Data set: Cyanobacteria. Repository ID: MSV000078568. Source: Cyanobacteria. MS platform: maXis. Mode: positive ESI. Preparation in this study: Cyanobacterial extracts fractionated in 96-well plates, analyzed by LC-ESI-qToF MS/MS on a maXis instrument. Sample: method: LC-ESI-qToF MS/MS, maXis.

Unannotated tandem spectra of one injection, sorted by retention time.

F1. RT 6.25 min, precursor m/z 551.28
<peaks>
[240.59,29]
[244.12,29]
[306.12,30]
[335.08,30]
[431.14,30]
[434.91,29]
[465.24,76]
[484.55,32]
[511.30,46]
[551.36,999]
</peaks>

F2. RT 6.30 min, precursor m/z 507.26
<peaks>
[126.06,32]
[171.06,43]
[230.16,33]
[259.12,35]
[311.30,31]
[329.99,35]
[381.19,47]
[421.22,45]
[435.00,31]
[507.33,999]
</peaks>

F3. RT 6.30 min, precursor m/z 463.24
<peaks>
[112.05,66]
[136.13,89]
[246.11,76]
[270.86,66]
[377.20,112]
[393.07,79]
[403.62,66]
[416.14,66]
[438.22,69]
[463.30,999]
</peaks>

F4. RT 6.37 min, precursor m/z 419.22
<peaks>
[172.68,27]
[215.08,24]
[291.12,24]
[294.07,24]
[338.24,24]
[350.89,28]
[359.24,26]
[419.12,28]
[419.18,178]
[419.28,999]
</peaks>

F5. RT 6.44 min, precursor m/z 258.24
<peaks>
[135.05,67]
[135.86,61]
[170.58,72]
[171.94,79]
[178.10,81]
[188.10,62]
[217.02,62]
[236.08,67]
[240.97,68]
[258.28,999]
</peaks>

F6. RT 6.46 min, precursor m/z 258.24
<peaks>
[80.87,67]
[113.07,76]
[158.09,69]
[201.48,67]
[214.03,68]
[217.06,75]
[236.85,65]
[256.30,132]
[258.18,68]
[258.28,999]
</peaks>

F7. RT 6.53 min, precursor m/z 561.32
<peaks>
[135.05,64]
[226.95,106]
[252.44,83]
[255.19,67]
[278.98,96]
[365.11,71]
[432.20,72]
[453.26,65]
[457.23,76]
[561.40,999]
</peaks>

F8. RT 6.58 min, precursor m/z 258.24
<peaks>
[62.36,81]
[99.06,72]
[186.25,76]
[187.17,76]
[204.55,75]
[213.16,72]
[239.91,79]
[244.74,79]
[256.27,164]
[258.28,999]
</peaks>

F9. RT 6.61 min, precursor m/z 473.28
<peaks>
[96.69,104]
[173.09,99]
[235.13,93]
[242.94,93]
[288.90,101]
[299.18,104]
[411.29,99]
[412.79,110]
[441.26,99]
[473.34,999]
</peaks>

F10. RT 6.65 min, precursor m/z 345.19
<peaks>
[173.09,43]
[201.09,57]
[211.13,49]
[253.20,45]
[270.31,65]
[328.23,43]
[343.17,42]
[343.23,500]
[343.29,48]
[345.24,999]
</peaks>

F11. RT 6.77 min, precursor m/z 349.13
<peaks>
[133.10,49]
[179.10,45]
[218.08,45]
[235.12,61]
[241.12,47]
[241.98,54]
[270.32,62]
[346.23,49]
[349.18,999]
[349.25,51]
</peaks>

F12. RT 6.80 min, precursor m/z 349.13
<peaks>
[69.71,51]
[153.13,49]
[161.13,49]
[270.31,76]
[291.88,50]
[309.20,70]
[317.57,52]
[347.19,93]
[349.12,52]
[349.18,999]
</peaks>

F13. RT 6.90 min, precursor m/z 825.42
<peaks>
[199.06,80]
[226.95,165]
[289.65,93]
[349.18,999]
[350.18,190]
[350.29,76]
[351.18,93]
[351.22,76]
[356.92,76]
[365.15,81]
</peaks>

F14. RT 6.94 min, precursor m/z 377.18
<peaks>
[152.15,111]
[206.17,115]
[214.93,124]
[221.12,115]
[223.13,625]
[277.15,137]
[279.41,141]
[298.51,137]
[375.25,161]
[377.23,999]
</peaks>

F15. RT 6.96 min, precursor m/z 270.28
<peaks>
[135.12,75]
[187.16,80]
[191.18,70]
[195.07,92]
[196.10,70]
[201.11,78]
[216.76,82]
[221.91,74]
[259.17,72]
[270.32,999]
</peaks>

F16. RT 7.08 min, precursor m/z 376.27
<peaks>
[117.28,40]
[135.12,40]
[158.97,43]
[179.11,51]
[223.13,59]
[256.39,47]
[310.14,39]
[310.74,40]
[326.36,40]
[376.32,999]
</peaks>

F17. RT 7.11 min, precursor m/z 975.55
<peaks>
[269.15,49]
[421.27,184]
[422.27,80]
[439.28,143]
[481.33,107]
[499.34,999]
[500.34,341]
[501.34,48]
[738.02,59]
[975.68,70]
</peaks>

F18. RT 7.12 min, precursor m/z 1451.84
<peaks>
[421.27,92]
[439.28,118]
[481.33,260]
[482.34,78]
[499.34,999]
[500.34,371]
[975.69,515]
[976.69,307]
[977.69,147]
[978.71,88]
</peaks>

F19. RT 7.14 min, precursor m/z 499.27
<peaks>
[145.10,65]
[187.12,92]
[223.93,68]
[273.18,158]
[287.21,78]
[439.28,278]
[440.28,88]
[449.30,89]
[481.33,140]
[499.34,999]
</peaks>

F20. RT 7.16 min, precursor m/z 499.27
<peaks>
[273.18,107]
[274.18,54]
[327.19,48]
[338.22,50]
[421.27,195]
[422.28,61]
[439.28,188]
[481.33,60]
[482.33,48]
[499.34,999]
</peaks>

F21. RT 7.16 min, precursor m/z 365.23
<peaks>
[159.12,70]
[173.13,82]
[220.30,66]
[225.16,66]
[286.31,63]
[326.47,73]
[347.27,272]
[363.25,999]
[363.32,63]
[365.28,274]
</peaks>

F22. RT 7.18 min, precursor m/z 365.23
<peaks>
[133.10,59]
[161.13,65]
[183.11,62]
[213.17,57]
[267.20,52]
[285.17,53]
[347.27,124]
[363.25,999]
[365.23,53]
[365.28,340]
</peaks>

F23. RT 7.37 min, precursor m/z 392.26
<peaks>
[192.14,69]
[221.17,89]
[236.16,31]
[250.18,61]
[261.17,50]
[262.18,999]
[263.18,189]
[374.30,185]
[392.25,245]
[392.31,975]
</peaks>

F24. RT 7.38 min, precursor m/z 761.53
<peaks>
[262.18,279]
[391.25,999]
[392.25,179]
[392.31,284]
[393.32,136]
</peaks>

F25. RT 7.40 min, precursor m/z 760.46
<peaks>
[262.18,184]
[263.18,32]
[391.25,999]
[392.25,216]
[392.31,332]
[393.25,59]
[393.32,90]
</peaks>

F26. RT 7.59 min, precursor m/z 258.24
<peaks>
[96.09,87]
[121.80,80]
[158.15,83]
[185.23,90]
[190.17,77]
[203.13,91]
[228.63,79]
[255.14,79]
[256.26,999]
[258.28,275]
</peaks>

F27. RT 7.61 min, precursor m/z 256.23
<peaks>
[55.22,24]
[102.00,27]
[109.10,24]
[142.99,30]
[201.08,24]
[207.17,25]
[234.96,28]
[240.76,30]
[256.22,28]
[256.26,999]
</peaks>

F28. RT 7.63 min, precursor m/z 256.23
<peaks>
[122.02,62]
[124.03,83]
[187.00,93]
[188.16,66]
[189.09,68]
[213.04,63]
[213.89,78]
[213.92,64]
[223.61,63]
[256.26,999]
</peaks>

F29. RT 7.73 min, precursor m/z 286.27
<peaks>
[127.15,29]
[134.37,31]
[195.09,32]
[220.93,62]
[223.52,29]
[240.13,37]
[260.58,29]
[268.30,51]
[284.30,108]
[286.31,999]
</peaks>

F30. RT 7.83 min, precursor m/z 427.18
<peaks>
[80.08,91]
[240.03,78]
[288.92,160]
[324.26,65]
[368.18,65]
[377.19,63]
[383.64,72]
[389.32,63]
[408.33,100]
[427.25,999]
</peaks>
